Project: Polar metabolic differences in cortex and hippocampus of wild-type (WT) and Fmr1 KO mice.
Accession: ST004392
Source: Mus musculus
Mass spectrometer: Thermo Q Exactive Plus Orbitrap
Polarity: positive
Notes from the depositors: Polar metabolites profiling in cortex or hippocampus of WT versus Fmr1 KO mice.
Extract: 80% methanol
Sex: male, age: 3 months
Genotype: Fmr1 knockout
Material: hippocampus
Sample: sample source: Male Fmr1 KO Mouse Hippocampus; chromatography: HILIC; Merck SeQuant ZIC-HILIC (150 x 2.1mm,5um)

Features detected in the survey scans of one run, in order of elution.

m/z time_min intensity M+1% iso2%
158.118 2.08 1.2e5 - -
460.253 2.08 9.1e4 - -
213.123 2.08 8.5e4 - -
226.107 2.08 7.3e4 - -
314.180 2.08 7.2e4 - -
137.060 2.08 6.7e4 - -
730.167 2.11 9.4e4 - -
186.112 2.13 1.4e5 - -
201.160 2.16 2.1e5 - -
367.172 2.16 1.0e5 - -
196.097 2.16 9.1e4 - -
436.211 2.16 5.4e4 - -
220.118 2.16 5.2e4 - -
243.134 2.16 5.2e4 - -
192.159 2.18 1.2e5 - -
219.080 2.18 7.1e4 - -
183.149 2.18 6.8e4 - -
295.165 2.18 4.7e4 - -
212.149 2.18 4.0e4 - -
168.102 2.18 3.7e4 - -
212.084 2.20 1.2e5 - -
126.091 2.20 1.1e5 - -
174.076 2.20 9.3e4 - -
154.086 2.20 8.7e4 - -
231.043 2.20 8.5e4 - -
190.086 2.20 7.8e4 - -
530.347 2.20 6.1e4 - -
237.123 2.20 5.7e4 - -
227.175 2.20 4.6e4 - -
136.076 2.23 6.2e4 - -
200.128 2.23 4.2e4 - -
128.107 2.25 1.0e5 - -
206.154 2.25 9.9e4 - -
149.074 2.25 7.0e4 - -
222.079 2.25 4.6e4 - -
142.086 2.28 1.1e5 - -
178.107 2.28 1.1e5 - -
212.104 2.28 9.1e4 - -
261.189 2.28 8.3e4 - -
850.784 2.28 6.3e4 - -
